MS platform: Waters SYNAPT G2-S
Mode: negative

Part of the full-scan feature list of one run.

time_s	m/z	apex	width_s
253	385.143	1.4e3	20
253	539.247	7.5e2	33
258	569.084	1.8e3	28
258	507.147	1.8e3	28
258	533.034	1.7e3	15
258	179.071	1.5e3	49
258	331.118	1.2e3	15
258	467.048	6.9e2	45
258	277.108	6.0e2	42
258	299.090	5.7e2	28
262	565.222	1.6e3	20
262	395.133	1.5e3	17
262	373.150	1.3e3	20
262	283.028	1.1e3	37
262	532.027	8.6e2	33
262	553.062	7.1e2	45
262	491.068	4.9e2	49
262	407.133	3.2e2	45
265	153.092	1.5e3	24
265	263.091	1.5e3	48
265	339.016	1.5e3	24
265	183.102	1.4e3	20
265	325.037	8.5e2	12
265	443.156	5.4e2	15
265	253.144	4.8e2	25
270	429.212	1.7e3	45
273	443.133	8.8e2	24
273	135.045	8.7e2	12
273	412.208	4.8e2	25
278	445.206	1.8e3	17
278	157.014	1.6e3	17
278	385.167	1.3e3	28
278	259.095	5.6e2	25
278	289.108	4.3e2	65
282	637.070	1.6e3	28
282	185.118	1.2e3	28
282	273.170	8.3e2	20
282	600.014	7.4e2	25
282	325.066	5.9e2	21
282	455.092	4.8e2	35
282	542.265	2.4e2	23
286	357.119	1.3e3	24
286	449.107	9.3e2	15
290	617.103	1.8e3	20
290	475.111	1.7e3	25
290	367.136	1.7e3	40
290	485.072	1.3e3	24
290	405.113	1.0e3	20
290	457.168	5.9e2	12
293	395.133	1.5e3	23
293	393.238	1.3e3	23
293	217.050	8.9e2	15
293	463.122	6.9e2	20
293	501.041	5.9e2	16
293	186.929	3.6e2	68
293	254.916	3.3e2	53
298	329.103	1.2e3	20
298	387.200	1.0e3	40
298	233.082	7.4e2	23
298	232.058	3.0e2	53
298	158.978	2.9e2	25
298	441.174	2.9e2	35
298	523.079	2.3e2	40
298	291.086	1.7e2	41
302	225.114	1.3e3	16
302	399.129	1.1e3	16
302	453.170	9.3e2	28
302	279.122	6.4e2	20
302	304.912	4.0e2	48
302	451.123	3.4e2	33
302	297.902	2.5e2	36
302	514.893	1.7e2	28
306	101.941	1.3e3	80
306	333.092	1.1e3	20
306	219.064	1.1e3	16
306	287.094	5.0e2	40
306	310.930	3.8e2	64
306	102.957	3.1e2	53
310	567.070	1.6e3	16
310	207.102	1.2e3	20
310	429.175	1.1e3	33
310	289.884	7.0e2	101
310	331.115	5.9e2	12
310	635.060	5.6e2	16
310	429.136	5.2e2	28
310	203.071	4.1e2	68
310	190.928	2.8e2	45
310	271.874	2.5e2	33
310	497.233	2.3e2	20
310	375.874	2.2e2	32
310	164.927	2.0e2	40
315	221.118	1.5e3	12
315	533.123	1.4e3	15
315	471.223	6.6e2	36
315	403.158	6.1e2	28
315	143.935	3.0e2	53
315	365.886	2.5e2	48
315	520.908	2.5e2	33
315	240.909	2.2e2	40
318	198.113	8.5e2	23
318	146.961	7.8e2	93
318	254.925	4.3e2	28
318	387.238	3.6e2	28
318	339.865	3.3e2	88
318	320.156	3.1e2	20
318	407.848	2.4e2	44
318	513.194	2.2e2	28
322	285.043	1.5e3	25
322	180.972	9.6e2	44
322	384.933	5.5e2	68
322	317.880	4.0e2	48
322	371.898	2.8e2	63
322	381.146	1.7e2	32
326	235.925	1.6e3	65
326	383.170	1.6e3	25
326	137.060	1.3e3	25
326	207.102	1.1e3	28
326	316.947	9.7e2	44
326	242.943	8.9e2	61
326	207.065	8.0e2	45
326	151.923	7.5e2	88
326	243.879	6.9e2	56
326	341.156	6.9e2	25
326	205.086	4.4e2	52
326	351.017	3.5e2	16
326	167.918	2.6e2	53
330	130.966	1.7e3	76
330	193.050	1.4e3	16
330	375.164	1.1e3	36
330	195.913	9.3e2	76
330	395.133	8.2e2	28
330	253.104	7.4e2	25
330	320.152	7.4e2	16
330	289.066	7.1e2	53
330	452.919	4.8e2	64
330	194.905	4.2e2	40
330	241.107	4.0e2	48
330	206.973	2.7e2	23
334	383.133	1.6e3	28
334	261.076	1.1e3	28
334	134.061	7.0e2	12
334	385.167	7.0e2	21
334	293.149	5.0e2	23
334	397.858	3.7e2	36
338	539.081	1.3e3	20
343	601.108	1.7e3	15
343	451.064	1.5e3	15
343	669.097	9.1e2	15
343	133.014	9.0e2	28
343	586.034	5.4e2	20
343	487.118	5.3e2	20
343	379.138	4.7e2	16
343	333.132	4.4e2	40
343	535.131	4.3e2	28
346	451.158	1.4e3	25
346	457.103	4.9e2	20
350	423.125	1.4e3	24
350	297.043	9.7e2	24
350	453.134	9.2e2	24
350	295.114	8.0e2	20
350	413.133	6.2e2	40
354	391.159	8.1e2	40
354	444.193	7.2e2	17
354	483.184	7.1e2	24
354	397.186	6.8e2	44
354	201.055	6.1e2	20
358	131.035	1.6e3	25
358	517.102	1.5e3	17
358	435.222	1.4e3	32
358	215.017	5.9e2	20
358	737.262	5.1e2	20
363	331.116	1.8e3	44
363	217.087	1.5e3	25
363	345.094	1.0e3	32
363	563.245	5.9e2	24
366	413.141	1.5e3	36
366	425.142	1.3e3	20
366	445.170	1.1e3	44
366	457.169	1.0e3	21
366	479.154	7.3e2	29
366	193.087	7.1e2	21
371	577.225	1.8e3	41
371	421.149	6.3e2	29
371	399.182	5.8e2	20
375	351.216	1.8e3	20
375	299.094	1.8e3	25
375	386.152	7.8e2	40
378	499.214	1.5e3	34
378	285.170	1.4e3	61
378	287.149	1.2e3	37
378	487.217	1.2e3	41
378	229.144	1.1e3	54
378	415.158	9.5e2	37
383	447.222	1.8e3	29
383	297.169	1.6e3	78
383	503.247	1.5e3	32
383	307.153	1.5e3	25
383	405.174	1.1e3	36
383	301.201	1.1e3	37
383	299.149	9.8e2	20
